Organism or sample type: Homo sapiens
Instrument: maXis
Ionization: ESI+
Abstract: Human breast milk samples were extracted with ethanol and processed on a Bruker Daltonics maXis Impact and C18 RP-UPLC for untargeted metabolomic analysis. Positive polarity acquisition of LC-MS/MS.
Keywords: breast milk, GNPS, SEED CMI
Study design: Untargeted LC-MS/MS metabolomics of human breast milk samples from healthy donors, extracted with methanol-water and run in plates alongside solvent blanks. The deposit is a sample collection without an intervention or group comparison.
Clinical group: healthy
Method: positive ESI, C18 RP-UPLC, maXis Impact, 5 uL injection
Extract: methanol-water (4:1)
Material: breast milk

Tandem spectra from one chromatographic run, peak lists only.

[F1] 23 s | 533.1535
[182.0329:27] / [191.0367:38] / [200.0446:30] / [263.0595:34] / [272.0657:47] / [281.0688:29] / [321.0493:19] / [353.0910:57] / [362.0956:100] / [363.0982:15]

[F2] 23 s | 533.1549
[182.0339:17] / [191.0390:31] / [200.0445:18] / [261.0273:11] / [263.0596:29] / [272.0656:31] / [281.0698:20] / [321.0496:10] / [353.0910:38] / [362.0959:100]

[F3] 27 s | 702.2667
[145.0493:18] / [163.0602:52] / [164.0646:5] / [272.0650:6] / [325.1129:20] / [343.1232:5] / [353.0894:15] / [362.0966:100] / [363.0982:7] / [365.1055:14]

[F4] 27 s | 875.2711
[353.0924:6] / [362.0967:100] / [363.0993:7] / [533.1544:12] / [533.6572:4]

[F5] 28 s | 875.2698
[353.0913:4] / [362.0970:100] / [363.0995:7] / [533.1522:15] / [533.6561:5]

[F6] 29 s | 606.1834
[182.0336:9] / [191.0372:15] / [200.0431:14] / [209.0509:9] / [264.0687:32] / [272.0672:24] / [321.0520:9] / [353.0904:23] / [362.0959:100] / [435.1198:12]

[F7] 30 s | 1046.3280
[163.0589:7] / [325.1112:8] / [360.1471:3] / [362.0960:100] / [363.0995:9] / [365.1047:20] / [366.1071:3] / [533.1548:29] / [533.6557:15] / [534.1565:6]

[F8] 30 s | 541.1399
[127.0382:15] / [163.0592:15] / [275.0094:20] / [276.9997:100] / [295.0125:21] / [301.0015:11] / [337.0269:14] / [379.0330:28] / [380.0318:12] / [397.0445:33]

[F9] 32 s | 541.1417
[145.0479:20] / [228.9830:13] / [234.9883:22] / [276.9995:100] / [288.9990:13] / [295.0127:19] / [337.0219:33] / [379.0335:18] / [397.0437:39] / [398.0487:12]

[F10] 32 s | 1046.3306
[163.0606:6] / [325.1122:6] / [343.1239:3] / [353.0872:3] / [362.0962:100] / [363.0982:6] / [365.1046:19] / [533.1548:34] / [533.6584:24] / [534.1568:7]

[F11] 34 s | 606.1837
[191.0385:17] / [200.0458:15] / [264.0659:35] / [272.0707:18] / [273.0682:11] / [281.0655:24] / [353.0975:16] / [362.0974:100] / [363.1024:13] / [435.1264:15]

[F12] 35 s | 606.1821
[191.0385:14] / [263.0563:15] / [264.0760:22] / [272.0605:17] / [281.0648:12] / [344.0830:18] / [353.0964:20] / [362.0965:100] / [363.0982:16] / [435.1139:10]

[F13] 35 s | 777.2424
[191.0374:9] / [277.0017:21] / [281.0704:8] / [353.0921:13] / [362.0950:100] / [363.0948:12] / [397.0417:12] / [433.0190:21] / [435.0164:15] / [435.1219:65]

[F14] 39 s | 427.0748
[152.0299:8] / [170.9992:14] / [177.0064:9] / [189.0095:15] / [201.0069:17] / [219.0128:13] / [261.0302:45] / [279.0396:100] / [281.0424:9] / [321.0460:8]

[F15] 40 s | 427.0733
[98.9785:11] / [170.9963:15] / [189.0050:39] / [194.9964:9] / [201.0055:19] / [237.0312:14] / [261.0277:76] / [279.0401:100] / [280.0388:20] / [321.0514:12]

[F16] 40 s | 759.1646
[261.0283:27] / [279.0372:27] / [321.0529:38] / [417.0463:43] / [419.0421:17] / [435.0566:45] / [437.0538:33] / [483.1008:100] / [484.1007:14] / [603.1430:38]

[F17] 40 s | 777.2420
[276.9987:21] / [295.0090:10] / [362.0949:100] / [363.1017:16] / [365.0990:15] / [397.0432:20] / [433.0238:41] / [435.0131:11] / [435.1223:49] / [436.1269:11]

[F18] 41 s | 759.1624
[261.0268:13] / [279.0408:56] / [321.0494:82] / [393.0668:22] / [417.0458:41] / [435.0587:66] / [437.0667:18] / [483.1036:100] / [484.1047:17] / [603.1396:41]

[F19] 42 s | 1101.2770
[321.0518:10] / [417.0954:9] / [419.0357:10] / [435.0588:35] / [483.0995:43] / [603.1446:100] / [604.1443:29] / [723.1880:27] / [759.1616:55] / [761.1719:16]

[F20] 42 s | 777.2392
[276.9995:8] / [321.0515:11] / [337.0216:11] / [362.0991:100] / [379.0280:10] / [397.0418:24] / [415.0531:10] / [433.0213:33] / [435.0179:16] / [435.1279:43]

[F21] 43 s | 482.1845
[110.9758:8] / [140.0676:100] / [141.0735:6] / [188.0186:8] / [261.0348:10] / [266.9932:7] / [279.0359:12] / [285.0147:7] / [323.0906:6] / [353.1003:8]

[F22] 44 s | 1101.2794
[365.0980:9] / [417.0473:19] / [435.0599:35] / [437.0587:14] / [483.1051:39] / [603.1439:100] / [604.1408:15] / [663.1653:9] / [723.1937:18] / [759.1580:39]

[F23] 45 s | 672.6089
[182.0315:13] / [263.0632:15] / [272.0648:64] / [279.0410:11] / [281.0711:17] / [344.0854:19] / [353.0917:58] / [362.0957:100] / [364.0910:15] / [622.0366:13]

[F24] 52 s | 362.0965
[158.9940:40] / [182.0318:100] / [189.0058:59] / [191.0396:89] / [201.0052:58] / [219.0195:53] / [261.0293:78] / [272.0692:45] / [279.0399:44] / [347.0950:44]

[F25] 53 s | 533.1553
[191.0391:72] / [200.0431:26] / [261.0331:15] / [263.0619:27] / [272.0652:62] / [281.0737:19] / [321.0504:14] / [344.0856:19] / [353.0918:44] / [362.0971:100]

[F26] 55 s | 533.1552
[191.0394:20] / [200.0445:41] / [261.0260:21] / [263.0594:14] / [272.0614:24] / [279.0428:13] / [321.0476:11] / [332.0953:13] / [353.0933:32] / [362.0966:100]

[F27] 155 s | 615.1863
[301.0721:12] / [302.0750:3] / [337.1036:100] / [338.1071:18]

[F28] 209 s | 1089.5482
[126.0544:19] / [138.0575:69] / [139.0619:17] / [144.0644:14] / [168.0670:77] / [186.0761:56] / [204.0880:51] / [366.1404:100] / [804.4347:14] / [967.4857:17]

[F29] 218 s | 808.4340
[169.1338:55] / [183.1518:60] / [205.1174:66] / [230.1147:53] / [280.1671:100] / [427.7153:74] / [428.2104:60] / [476.2393:53] / [572.3255:67] / [691.3507:93]

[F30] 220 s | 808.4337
[169.1329:83] / [183.1475:100] / [211.1427:69] / [252.1130:50] / [280.1653:86] / [413.7258:59] / [578.2661:50] / [691.3560:97] / [692.3525:61] / [729.4030:70]

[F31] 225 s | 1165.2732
[138.0541:34] / [139.0579:11] / [168.0660:73] / [186.0789:26] / [204.0868:38] / [366.1386:100] / [367.1468:14] / [569.2196:13] / [731.2801:26] / [1030.6135:12]

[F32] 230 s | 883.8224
[169.1338:96] / [183.1485:72] / [227.1733:71] / [230.1112:76] / [280.1660:100] / [448.2280:82] / [572.3272:90] / [589.3190:78] / [729.4052:90] / [862.4787:85]

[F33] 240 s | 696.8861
[110.0737:22] / [136.0748:31] / [183.1507:34] / [199.1795:100] / [200.1390:15] / [205.1236:14] / [211.1441:20] / [227.1741:40] / [280.1620:18] / [502.3064:17]

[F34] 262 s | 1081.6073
[205.1172:54] / [280.1661:58] / [282.1780:58] / [425.7447:100] / [426.2405:77] / [455.2717:52] / [482.2885:83] / [784.9380:58] / [862.4768:66] / [863.4824:49]

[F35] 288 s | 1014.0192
[183.1499:33] / [211.1456:28] / [226.1184:100] / [323.1709:46] / [354.1789:37] / [355.2345:26] / [436.2585:34] / [511.2869:28] / [598.3023:22] / [624.3691:33]

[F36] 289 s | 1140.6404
[183.1485:36] / [226.1185:100] / [323.1719:42] / [327.1656:28] / [354.1777:30] / [355.2345:31] / [436.2549:37] / [511.2873:51] / [624.3716:58] / [1051.6007:46]

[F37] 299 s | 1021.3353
[183.1480:48] / [198.1255:26] / [211.1455:32] / [225.1973:24] / [226.1176:100] / [323.1740:23] / [354.1762:36] / [381.2457:34] / [511.2894:29] / [591.3900:24]

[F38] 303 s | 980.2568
[115.0870:24] / [183.1498:44] / [211.1426:45] / [226.1186:100] / [226.1525:18] / [323.1727:29] / [339.2029:18] / [354.1733:25] / [470.2419:18] / [624.3744:25]

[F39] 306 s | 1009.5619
[183.1478:23] / [198.1223:21] / [211.1449:32] / [226.1170:100] / [305.1609:13] / [323.1707:19] / [341.1815:22] / [354.1823:18] / [436.2631:14] / [697.3714:16]

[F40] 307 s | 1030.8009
[138.0544:46] / [183.1474:38] / [186.0775:25] / [197.1277:25] / [198.1230:23] / [203.1204:28] / [204.0880:29] / [226.1195:100] / [366.1401:50] / [436.2521:23]

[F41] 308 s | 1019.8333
[169.1326:22] / [183.1478:33] / [203.1214:34] / [211.1422:40] / [226.1178:100] / [229.1551:18] / [298.1784:20] / [323.1762:36] / [354.1783:25] / [436.2572:32]

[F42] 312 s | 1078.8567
[183.1488:33] / [197.1287:29] / [203.1203:27] / [211.1443:40] / [226.1198:100] / [323.1696:34] / [327.1651:24] / [354.1785:25] / [511.2899:22] / [624.3622:30]

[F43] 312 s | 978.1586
[110.0734:27] / [155.1171:46] / [183.1490:54] / [197.1285:28] / [203.1198:45] / [211.1432:42] / [226.1184:100] / [354.1765:33] / [436.2562:36] / [624.3690:32]

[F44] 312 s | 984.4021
[155.1173:25] / [183.1471:34] / [198.1256:25] / [203.1200:28] / [205.1179:18] / [226.1201:100] / [327.1713:17] / [354.1790:19] / [507.2241:22] / [697.3740:21]

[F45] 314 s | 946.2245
[110.0725:14] / [169.1307:16] / [183.1511:25] / [211.1423:25] / [226.1175:100] / [323.1719:16] / [363.1671:14] / [436.2534:16] / [452.2885:14] / [566.3290:17]

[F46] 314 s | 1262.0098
[183.1479:60] / [203.1216:33] / [211.1457:27] / [226.1194:100] / [231.1135:27] / [323.1693:33] / [436.2553:62] / [470.2401:23] / [511.2838:39] / [598.3044:29]

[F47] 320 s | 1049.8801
[183.1482:58] / [197.1295:24] / [203.1198:26] / [211.1434:61] / [226.1176:100] / [323.1727:28] / [354.1775:23] / [436.2553:31] / [511.2921:26] / [624.3691:29]

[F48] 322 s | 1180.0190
[183.1490:74] / [211.1434:39] / [226.1191:100] / [327.1695:23] / [354.1787:27] / [367.2346:22] / [436.2526:72] / [511.2929:33] / [1143.6383:30] / [1144.6542:24]

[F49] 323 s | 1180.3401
[183.1502:82] / [211.1437:70] / [226.1187:100] / [257.1263:35] / [268.1616:30] / [323.1675:35] / [436.2578:54] / [578.2938:29] / [624.3734:32] / [1143.6367:29]

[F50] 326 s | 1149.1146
[183.1476:34] / [197.1289:38] / [211.1427:38] / [226.1187:100] / [323.1708:22] / [327.1610:31] / [436.2565:41] / [511.2765:18] / [598.2913:23] / [624.3700:31]

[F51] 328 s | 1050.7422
[183.1486:28] / [197.1282:40] / [198.1237:22] / [211.1448:35] / [226.1183:100] / [323.1709:47] / [339.1951:23] / [354.1753:36] / [453.2514:27] / [566.3268:23]

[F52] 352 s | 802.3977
[163.1503:6] / [184.0726:7] / [220.0356:20] / [337.2728:100] / [338.2767:19] / [339.2762:5] / [556.3060:6] / [557.3105:5] / [586.3256:4] / [604.3220:4]

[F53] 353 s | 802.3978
[134.0594:4] / [220.0388:32] / [268.0647:5] / [337.2731:100] / [338.2740:19] / [339.2914:4] / [430.1086:4] / [556.3048:9] / [557.3066:7] / [784.3890:5]

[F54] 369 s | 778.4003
[152.0695:17] / [188.0943:15] / [220.0356:11] / [313.2725:100] / [514.2905:31] / [515.3027:10] / [532.2993:76] / [533.3102:21] / [562.3273:8] / [580.3157:10]

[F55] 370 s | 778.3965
[152.0694:26] / [220.0418:17] / [274.0901:9] / [311.1426:10] / [313.2751:100] / [314.2751:20] / [454.2964:11] / [514.2879:28] / [532.3017:36] / [533.3096:17]

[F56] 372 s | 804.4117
[184.0734:8] / [220.0410:35] / [250.0462:8] / [301.8863:5] / [328.9000:7] / [337.2725:6] / [339.2882:100] / [340.2938:26] / [558.3182:6] / [669.4272:5]

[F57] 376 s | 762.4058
[122.0575:18] / [152.0711:14] / [188.0925:19] / [220.0344:10] / [276.0637:10] / [438.2940:9] / [516.3078:100] / [517.3145:46] / [546.3225:32] / [564.3359:10]

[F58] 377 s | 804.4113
[152.0712:19] / [170.0832:9] / [220.0396:17] / [339.2881:100] / [340.2901:25] / [540.3071:22] / [558.3179:59] / [559.3198:24] / [588.3457:12] / [606.3344:10]

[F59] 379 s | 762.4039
[122.0614:15] / [152.0722:26] / [184.0735:14] / [188.0918:24] / [220.0383:17] / [276.0663:13] / [498.2935:14] / [516.3113:100] / [517.3154:51] / [546.3192:17]

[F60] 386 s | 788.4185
[152.0723:10] / [184.0723:42] / [188.0916:12] / [276.0619:19] / [542.3242:100] / [543.3268:31] / [544.3339:10] / [572.3315:15] / [603.5309:29] / [604.5301:10]

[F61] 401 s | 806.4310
[152.0702:24] / [188.0907:11] / [220.0357:16] / [341.3042:91] / [342.3069:28] / [542.3217:30] / [560.3351:100] / [561.3361:31] / [590.3437:19] / [608.3535:11]

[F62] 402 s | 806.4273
[152.0702:17] / [188.0934:7] / [220.0365:16] / [341.3047:100] / [342.3064:23] / [542.3203:32] / [560.3328:100] / [561.3377:28] / [590.3433:13] / [608.3495:12]

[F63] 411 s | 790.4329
[122.0595:22] / [184.0731:100] / [276.0616:20] / [526.3317:10] / [544.3384:84] / [545.3436:24] / [546.3480:10] / [603.5367:54] / [604.5383:21] / [605.5545:15]

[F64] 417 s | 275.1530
[115.0103:2] / [123.0094:1] / [147.0068:2] / [165.0398:2] / [239.1316:15] / [240.1332:3] / [257.1407:18] / [258.1497:3] / [259.1499:4] / [275.1531:100]

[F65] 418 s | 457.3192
[239.1314:18] / [257.1429:22] / [275.1523:100] / [276.1549:11] / [277.1828:4] / [293.1643:49] / [294.1672:7] / [311.1783:6]

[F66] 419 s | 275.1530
[129.0673:4] / [165.0426:3] / [191.9739:3] / [225.8891:2] / [233.1049:3] / [239.1323:21] / [257.1416:37] / [257.2052:3] / [258.1428:4] / [275.1531:100]

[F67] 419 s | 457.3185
[239.1326:8] / [257.1406:18] / [275.1534:100] / [276.1564:11] / [277.1831:8] / [293.1643:39] / [294.1635:6] / [311.1712:9]

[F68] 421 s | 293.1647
[84.9580:5] / [153.9668:5] / [239.1301:20] / [240.1299:10] / [257.1433:43] / [258.1484:7] / [275.1518:100] / [276.1534:16] / [278.0762:6] / [293.1638:51]

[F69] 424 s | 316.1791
[105.0369:13] / [149.0592:37] / [239.1328:9] / [257.1452:22] / [275.1531:100] / [276.1519:16] / [293.1607:23] / [294.1619:9] / [309.1359:10] / [311.1746:11]

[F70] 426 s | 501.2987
[290.9359:11] / [308.9395:18] / [326.9553:8] / [341.3067:43] / [364.9690:6] / [443.2524:24] / [461.2629:100] / [462.2756:7] / [477.2290:24] / [495.2328:16]

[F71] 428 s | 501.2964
[195.0065:5] / [303.1834:7] / [341.3047:44] / [342.3188:5] / [381.2958:9] / [443.2562:16] / [461.2637:100] / [462.2645:9] / [477.2307:8] / [495.2339:8]

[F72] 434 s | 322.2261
[112.0267:17] / [112.9904:11] / [131.0060:13] / [149.0155:16] / [167.0220:19] / [223.0529:32] / [267.1674:20] / [285.1761:21] / [303.1846:100] / [304.1848:18]

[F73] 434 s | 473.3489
[95.0878:27] / [167.0223:29] / [217.1268:66] / [223.0480:62] / [285.1711:41] / [303.1842:100] / [321.1900:34] / [322.2256:75] / [359.2121:55] / [377.2195:37]

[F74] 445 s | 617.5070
[125.9945:29] / [311.1864:23] / [393.9688:42] / [413.9734:28] / [415.9692:42] / [435.0907:22] / [477.9857:33] / [540.0030:37] / [558.0181:27] / [617.5067:100]

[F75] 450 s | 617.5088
[245.9361:28] / [293.1832:22] / [309.1755:21] / [337.0951:25] / [393.9700:36] / [475.9905:28] / [478.0004:33] / [540.0051:91] / [558.0155:53] / [617.5101:100]

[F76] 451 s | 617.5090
[313.2709:29] / [331.9527:17] / [337.0991:20] / [338.1597:29] / [393.9753:28] / [455.9966:27] / [475.9973:23] / [477.9853:22] / [540.0079:100] / [617.5113:51]

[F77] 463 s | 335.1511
[131.0006:22] / [149.0104:18] / [174.9892:17] / [175.0197:15] / [176.9852:19] / [189.0062:31] / [267.0693:13] / [317.1765:100] / [318.1827:17] / [333.1552:18]

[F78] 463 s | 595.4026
[239.2390:5] / [313.2732:21] / [317.1786:100] / [318.1790:23] / [319.1542:7] / [335.1903:99] / [336.1904:25] / [337.1747:6] / [339.1722:10] / [339.2856:10]

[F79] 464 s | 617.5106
[264.2716:7] / [313.2804:9] / [319.1956:8] / [331.9574:8] / [335.2010:11] / [337.2006:16] / [341.1773:8] / [455.9953:10] / [540.0033:19] / [617.5131:100]

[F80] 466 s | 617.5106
[184.0745:30] / [301.2014:12] / [335.1876:10] / [337.2064:22] / [455.9899:12] / [475.9965:10] / [477.9884:9] / [540.0056:30] / [558.0093:20] / [617.5078:100]

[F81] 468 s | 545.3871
[218.0400:4] / [225.0376:5] / [317.1802:70] / [318.1841:10] / [319.1780:5] / [335.1889:100] / [336.1895:11] / [337.1989:4] / [353.1979:8] / [528.4796:7]

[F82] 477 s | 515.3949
[167.0220:38] / [223.0497:77] / [231.1421:45] / [295.1965:33] / [313.2071:27] / [331.2161:100] / [350.2597:81] / [350.7589:24] / [387.2439:46] / [405.2537:34]

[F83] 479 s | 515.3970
[149.0149:22] / [223.0479:75] / [231.1399:55] / [313.2044:33] / [331.2147:70] / [332.2180:22] / [350.2563:100] / [387.2426:43] / [388.2463:27] / [405.2544:39]

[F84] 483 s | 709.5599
[184.0738:5] / [343.1961:3] / [350.2576:3] / [353.2661:100] / [354.2698:21] / [355.2727:3] / [379.2816:76] / [380.2876:20]

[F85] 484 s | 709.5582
[337.1668:3] / [337.2032:4] / [353.2661:100] / [354.2697:26] / [355.2693:4] / [377.1522:3] / [379.2832:81] / [380.2891:20] / [381.2906:4]

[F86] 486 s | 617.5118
[313.2753:9] / [334.1737:11] / [335.1662:35] / [336.1727:10] / [337.1670:26] / [339.1672:11] / [339.2931:8] / [353.1796:10] / [540.0004:9] / [617.5132:100]

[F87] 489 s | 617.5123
[225.0409:7] / [313.2773:7] / [334.1725:7] / [335.1741:28] / [337.1647:15] / [338.1674:6] / [339.1573:8] / [475.9950:8] / [540.0056:12] / [617.5113:100]

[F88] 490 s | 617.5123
[313.2706:7] / [334.1690:10] / [335.1681:19] / [337.1652:14] / [338.1688:7] / [339.1642:8] / [339.2901:6] / [477.9882:7] / [540.0076:16] / [617.5084:100]

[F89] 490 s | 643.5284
[105.0188:4] / [165.1682:4] / [249.0477:3] / [264.2697:5] / [305.2143:3] / [321.2327:6] / [333.2459:3] / [337.2704:3] / [339.2938:11] / [643.5322:100]

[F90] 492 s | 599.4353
[313.2772:4] / [319.1932:34] / [320.2001:6] / [337.2062:100] / [338.2094:20] / [339.2182:7] / [355.2156:29] / [356.2103:4]

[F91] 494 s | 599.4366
[167.0269:7] / [184.0775:10] / [313.2741:7] / [319.1954:35] / [335.1959:7] / [337.1703:7] / [337.2045:100] / [338.2068:26] / [355.2173:20] / [356.2164:11]

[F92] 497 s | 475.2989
[202.0359:7] / [251.0479:100] / [252.0510:24] / [264.0740:7] / [269.0595:12] / [307.1101:69] / [308.1108:19] / [337.2826:7] / [363.1740:53] / [364.1731:14]

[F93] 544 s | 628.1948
[223.0658:63] / [224.0634:22] / [225.0558:20] / [285.0130:31] / [299.0645:77] / [355.0715:100] / [356.0714:23] / [359.0246:62] / [371.1024:25] / [373.0907:21]

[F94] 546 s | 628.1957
[225.0443:28] / [226.0465:15] / [281.0500:28] / [285.0099:41] / [299.0621:55] / [303.0157:18] / [355.0722:100] / [356.0704:37] / [357.0675:16] / [359.0260:15]

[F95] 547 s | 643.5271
[123.1198:6] / [171.0311:7] / [184.0739:6] / [188.0789:10] / [341.1758:8] / [483.2512:6] / [600.4478:7] / [640.4083:7] / [640.9085:26] / [643.5298:100]

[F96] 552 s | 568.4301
[119.0872:35] / [133.0996:44] / [145.1012:71] / [157.1031:59] / [159.1175:37] / [183.1165:48] / [209.1312:41] / [211.1499:39] / [282.2779:100] / [310.3101:88]

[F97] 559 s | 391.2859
[149.0238:100] / [150.0279:5] / [177.9837:4] / [184.0742:23] / [197.9904:4] / [199.0255:4] / [201.0273:8] / [245.0824:4] / [264.2679:11] / [389.2472:13]

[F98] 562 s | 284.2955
[115.9638:11] / [192.8735:12] / [210.8853:19] / [215.8828:9] / [216.8849:11] / [228.8932:22] / [233.8996:12] / [251.9084:13] / [266.2838:41] / [284.2979:100]

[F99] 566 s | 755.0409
[115.0737:6] / [117.0911:9] / [124.9995:7] / [184.0742:100] / [361.2732:5] / [447.2902:6] / [505.3382:11] / [563.3776:6] / [617.5125:6] / [679.4583:7]

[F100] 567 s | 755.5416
[117.0904:6] / [175.1354:5] / [184.0740:100] / [204.1563:5] / [447.2950:13] / [505.3474:7] / [563.3813:10] / [617.5231:17] / [679.4562:8] / [753.4958:8]

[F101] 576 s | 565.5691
[281.2969:17] / [282.2791:100] / [283.2794:16] / [299.3080:15] / [300.3123:6] / [309.3282:31] / [310.3124:92] / [311.3142:23] / [327.3371:18] / [565.5695:5]

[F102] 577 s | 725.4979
[233.1710:30] / [335.2676:26] / [337.2751:31] / [361.2733:100] / [417.2518:44] / [475.2896:43] / [495.2686:24] / [533.3350:21] / [591.3727:35] / [592.3755:28]

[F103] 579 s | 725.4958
[120.9777:36] / [185.1297:47] / [203.1249:54] / [361.2773:100] / [364.2586:42] / [392.3038:37] / [475.2850:65] / [591.3843:75] / [707.4318:47] / [708.4573:56]

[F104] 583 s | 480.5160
[131.0024:7] / [185.0136:9] / [228.2323:8] / [236.2390:14] / [254.2517:9] / [264.2832:11] / [265.2715:15] / [302.8206:7] / [371.7788:8] / [480.5105:100]

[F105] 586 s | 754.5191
[87.0469:53] / [184.0738:47] / [233.1729:44] / [399.2398:46] / [417.2465:65] / [475.2831:64] / [533.3262:64] / [591.3676:100] / [649.4208:72] / [707.4525:91]

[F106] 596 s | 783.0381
[87.0435:57] / [115.0790:43] / [157.1237:100] / [184.0726:89] / [359.2071:50] / [417.2447:88] / [475.2942:75] / [533.3474:56] / [591.3818:46] / [766.4973:43]

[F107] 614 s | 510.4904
[221.2254:4] / [236.2359:14] / [252.2696:11] / [254.2453:5] / [264.2695:100] / [265.2744:11] / [282.2778:17] / [283.2857:7] / [363.7953:4] / [454.6975:4]

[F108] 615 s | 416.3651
[135.0797:6] / [150.0653:23] / [151.0755:100] / [152.0795:17] / [163.0763:5] / [164.0804:5] / [176.0846:5] / [191.1055:29] / [219.1438:5] / [416.3654:46]

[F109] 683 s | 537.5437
[95.1079:8] / [183.0752:6] / [223.0616:6] / [281.3056:12] / [282.2810:100] / [283.2818:34] / [284.2701:7] / [299.3064:20] / [310.3042:6] / [491.9930:6]
